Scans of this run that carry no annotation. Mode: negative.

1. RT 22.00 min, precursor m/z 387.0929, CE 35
Ion m/z	relative abundance
122.9782	3
138.0280	3
153.0341	23
197.1204	12
225.0576	34
266.9814	12
327.0833	4
341.2256	100
368.9057	3

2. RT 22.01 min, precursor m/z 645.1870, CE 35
Ion m/z	relative abundance
321.1122	2
418.9038	2
453.1506	15
461.3661	3
471.0643	2
481.0048	3
513.2656	44
549.4051	3
567.2298	23
570.9227	4
585.2247	100
603.2584	6
613.2993	3
626.6500	3

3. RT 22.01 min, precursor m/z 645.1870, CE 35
Ion m/z	relative abundance
189.1277	5
265.2669	11
379.2954	7
397.0623	17
415.2555	14
455.1788	4
471.3096	6
493.5674	4
511.5153	2
515.3354	7
529.0158	11
536.2742	2
552.4753	2
553.4540	4
555.3752	9
569.0882	8
573.1317	12
587.2435	100
597.1575	4
601.3030	5
602.9716	6
605.3622	83
615.3281	53
629.2325	8

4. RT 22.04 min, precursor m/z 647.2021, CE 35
Ion m/z	relative abundance
215.2210	2
265.2087	5
283.0640	2
299.1399	4
379.3145	9
397.0769	14
415.1297	22
421.3088	4
436.2371	2
453.0904	4
455.3245	3
494.9171	5
515.3775	7
529.2629	4
555.2751	4
567.2244	3
573.2546	6
587.1966	81
597.0564	10
604.1817	4
605.2775	100
615.2794	63
629.2745	13

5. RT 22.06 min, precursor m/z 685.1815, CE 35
Ion m/z	relative abundance
268.7784	2
303.0715	3
321.0654	9
344.7958	5
346.3201	3
467.3434	4
521.1122	7
522.1158	12
537.4816	6
539.0048	4
540.0711	11
581.4067	13
582.2660	8
626.1162	9
644.1476	2
667.0221	13
668.2339	100

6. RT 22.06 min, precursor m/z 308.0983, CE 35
Ion m/z	relative abundance
127.9303	100
186.9528	2
254.0721	3
281.1125	2
290.1912	7

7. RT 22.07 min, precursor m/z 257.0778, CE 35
Ion m/z	relative abundance
128.0489	100
166.9904	12
172.9693	4
194.9786	6
209.2085	2
211.1277	2
213.1393	3
228.9968	3
239.1329	12

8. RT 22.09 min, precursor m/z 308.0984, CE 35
Ion m/z	relative abundance
127.9501	100
179.1358	2
263.9385	3
279.9162	3
290.1695	3

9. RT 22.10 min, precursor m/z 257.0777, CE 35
Ion m/z	relative abundance
128.0571	100
167.0162	12
185.1635	2
213.0136	5
239.2168	8

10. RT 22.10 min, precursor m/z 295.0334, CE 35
Ion m/z	relative abundance
127.9424	100
133.0623	10
248.8625	3
251.1650	6
277.1021	3

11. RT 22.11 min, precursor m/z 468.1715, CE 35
Ion m/z	relative abundance
217.1509	10
223.0332	7
249.1520	12
250.2803	7
287.2883	12
301.1020	39
303.9312	11
306.3661	10
320.3518	35
334.0624	10
338.0302	17
339.2477	100
362.7519	28
380.1664	28
393.7959	45
407.7774	13
421.9917	41
423.9086	66
424.9090	12
451.1084	12

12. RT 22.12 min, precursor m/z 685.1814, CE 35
Ion m/z	relative abundance
302.9875	3
304.0360	2
321.0266	4
345.9681	5
420.8967	3
480.2127	5
520.9246	9
522.2927	13
538.9020	6
540.2988	3
580.9896	4
582.1874	14
588.0087	3
588.9464	6
626.3690	14
667.2629	18
668.2169	100

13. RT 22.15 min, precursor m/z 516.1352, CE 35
Ion m/z	relative abundance
225.0689	5
377.8281	6
387.1398	100
392.9888	2
418.2939	3
423.9865	5
425.9651	2
430.8705	3
442.0347	2
455.2966	6
472.2908	2
474.0490	5
483.9548	3
488.0818	4

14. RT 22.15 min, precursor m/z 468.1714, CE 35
Ion m/z	relative abundance
190.8641	35
195.0457	12
216.9210	18
218.2171	25
249.0087	30
258.0640	11
291.2294	14
293.0444	26
296.2975	19
306.2699	39
308.9545	19
320.9122	16
337.2963	15
338.2787	16
339.3140	100
348.0082	15
394.2570	26
405.9190	78
421.7908	38
440.9833	82
448.4074	20
450.1274	36

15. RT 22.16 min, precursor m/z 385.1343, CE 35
Ion m/z	relative abundance
222.9440	3
267.9439	2
295.0701	3
297.1339	3
339.1898	100
340.9699	6

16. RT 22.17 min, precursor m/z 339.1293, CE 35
Ion m/z	relative abundance
113.0705	3
160.8696	9
207.0346	100
248.9044	5
279.0374	11
293.0659	21
296.2382	2
321.0200	3

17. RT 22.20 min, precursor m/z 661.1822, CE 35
Ion m/z	relative abundance
371.0336	6
391.8995	4
422.0585	4
430.3122	4
435.1990	7
471.2462	26
472.2114	78
473.1886	2
480.4824	3
487.1542	3
495.0964	3
496.0258	2
513.1799	4
514.2101	11
536.2077	4
540.0566	2
542.4315	2
543.9588	3
551.3425	4
558.1251	4
568.4096	9
585.4367	13
586.3466	44
601.1268	4
620.5363	6
621.4109	5
630.1406	100
630.8521	3
644.2318	26

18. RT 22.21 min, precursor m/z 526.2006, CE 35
Ion m/z	relative abundance
207.9060	23
235.0125	41
269.8098	15
312.9956	33
326.1055	37
359.0096	77
359.7012	12
364.1177	34
384.3905	28
389.8239	85
394.0684	11
397.0032	89
406.0641	22
422.1841	11
428.1501	100
458.1038	31
464.0087	53
480.1443	18
508.2422	38

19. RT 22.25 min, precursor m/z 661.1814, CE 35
Ion m/z	relative abundance
245.2140	2
411.2551	5
435.3403	3
453.2518	9
463.2855	2
471.2119	100
495.2052	6
507.2579	3
513.2647	32
567.2783	11
583.2925	2
585.2759	48
587.2988	2
601.3306	6
611.2945	7
619.2641	6
629.2067	98
643.0855	41

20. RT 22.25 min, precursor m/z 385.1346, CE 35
Ion m/z	relative abundance
295.1483	8
339.1498	100
341.0112	10

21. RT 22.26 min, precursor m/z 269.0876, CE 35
Ion m/z	relative abundance
133.0703	6
149.0225	16
150.9868	13
157.1629	3
166.9998	10
181.0955	6
182.3916	5
183.0892	4
199.0685	2
201.0683	10
209.1263	3
223.0648	63
224.9971	100
226.1191	17
227.1612	9
240.2962	2
251.1649	5

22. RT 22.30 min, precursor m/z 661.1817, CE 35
Ion m/z	relative abundance
411.2612	6
435.0565	5
453.2758	11
463.1275	6
471.1309	83
495.3051	6
507.0220	3
513.1277	7
525.2767	3
541.3318	3
567.2386	13
569.3892	2
585.2245	42
601.1815	12
611.0058	3
619.1779	13
629.2483	100
643.2429	33

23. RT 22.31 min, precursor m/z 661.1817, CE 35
Ion m/z	relative abundance
270.2177	4
382.1412	2
429.4097	2
453.2192	3
471.4979	22
472.2158	27
496.4695	2
512.9459	10
514.1882	9
526.3588	3
528.1318	5
532.9754	6
550.1151	3
554.0526	3
568.3050	8
584.1705	2
586.3189	38
602.2674	9
617.5765	3
619.2119	2
620.2352	5
630.1136	100
643.7653	3
644.4061	13

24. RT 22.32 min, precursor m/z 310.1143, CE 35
Ion m/z	relative abundance
128.0661	100
129.9532	2
142.9995	3
184.0313	22
200.0772	3
239.1746	3
242.0503	2
249.9774	2
264.0599	19
266.1053	45
282.2336	2
290.9785	2

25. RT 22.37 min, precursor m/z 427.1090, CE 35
Ion m/z	relative abundance
323.0759	3
329.2667	3
343.2412	2
381.2882	6
383.1699	100
409.1255	4

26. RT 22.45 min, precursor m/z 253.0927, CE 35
Ion m/z	relative abundance
133.1043	9
166.9842	10
177.0436	3
181.1928	3
192.9807	5
205.1967	5
207.0267	100
209.1925	16
226.9084	3
235.0522	6

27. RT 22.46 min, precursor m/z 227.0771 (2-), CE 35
Ion m/z	relative abundance
181.0145	100
183.0483	3

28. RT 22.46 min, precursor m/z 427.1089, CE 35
Ion m/z	relative abundance
295.0375	3
329.0299	3
340.9088	4
380.9595	4
383.2090	100

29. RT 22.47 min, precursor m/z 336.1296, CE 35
Ion m/z	relative abundance
128.0352	100
134.8656	2
156.1350	4
160.9509	3
174.0711	4
175.1486	2
188.9237	3
208.8809	4
219.1710	3
235.8936	2
239.7482	3
244.0105	10
245.9382	19
252.1183	4
264.1250	4
276.0457	8
276.9503	31
290.1400	48
292.3135	3
294.3605	5
309.2556	3
318.3107	7

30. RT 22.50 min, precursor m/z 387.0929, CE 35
Ion m/z	relative abundance
123.0688	2
138.0164	4
153.0015	37
197.1053	17
225.0621	40
267.1130	14
327.1013	2
341.0760	100

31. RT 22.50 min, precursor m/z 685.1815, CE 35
Ion m/z	relative abundance
303.0758	6
321.0661	9
345.1399	8
521.1699	23
539.2192	6
581.2565	18
625.2333	16
667.1096	100

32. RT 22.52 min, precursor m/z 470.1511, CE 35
Ion m/z	relative abundance
179.1926	3
320.0762	3
341.2361	100
366.0107	6
381.9159	3
383.9209	3
425.9142	9
452.4808	7

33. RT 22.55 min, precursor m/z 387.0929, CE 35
Ion m/z	relative abundance
137.9176	3
153.0606	27
197.0785	12
225.1326	32
266.8938	13
327.2111	2
341.1815	100

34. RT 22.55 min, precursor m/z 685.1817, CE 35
Ion m/z	relative abundance
303.0470	4
345.1986	3
363.1370	4
521.2310	20
539.0424	5
581.1943	11
625.2459	19
667.2221	100

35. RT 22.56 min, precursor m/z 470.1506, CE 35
Ion m/z	relative abundance
230.1932	3
340.2338	7
341.2123	100
378.1424	3
452.1100	7

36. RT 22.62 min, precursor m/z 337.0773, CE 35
Ion m/z	relative abundance
114.9838	4
125.0693	3
129.1229	2
135.0775	3
141.0060	4
169.0197	8
173.9707	6
175.0697	16
201.1167	2
219.0654	2
277.1075	100
290.9966	3
292.9806	3
309.1337	3
319.1141	4
322.3116	3

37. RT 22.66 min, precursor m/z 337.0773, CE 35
Ion m/z	relative abundance
114.9486	4
124.9874	3
141.1356	3
168.9979	7
173.9559	6
174.9093	17
277.2292	100
291.1384	3
319.0612	6

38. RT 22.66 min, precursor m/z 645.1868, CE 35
Ion m/z	relative abundance
262.9825	7
317.0543	2
379.4160	3
381.0959	3
435.3023	2
453.1067	6
471.3392	7
513.2420	32
552.7188	2
567.3019	30
585.1112	100
603.0934	12

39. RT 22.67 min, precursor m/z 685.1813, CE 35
Ion m/z	relative abundance
199.9853	2
258.9411	4
303.0278	11
322.1435	6
345.0183	5
345.8504	4
363.2343	4
363.9557	3
518.2177	3
521.0095	8
522.0648	13
539.3284	10
540.0490	3
541.5588	3
551.9018	2
581.5019	11
582.1456	10
626.1191	10
667.0732	31
668.1243	100

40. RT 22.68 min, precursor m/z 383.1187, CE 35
Ion m/z	relative abundance
113.0072	4
178.9411	2
207.0157	4
245.1035	5
282.2642	2
291.1145	4
297.3269	2
299.1238	3
307.3834	3
320.9637	6
323.1404	53
337.1317	9
339.0556	5
341.1394	100
353.0441	2
365.1237	17

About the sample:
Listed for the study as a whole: Petroselinum crispum, blank sample
Acquired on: LTQ-FT (Thermo Fisher Scientific)
Sample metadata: cultivar: Paramount; treatment: greenhouse grown; organism: Petroselinum crispum; tissue: shoot
Title: LC-MS analysis of parsley
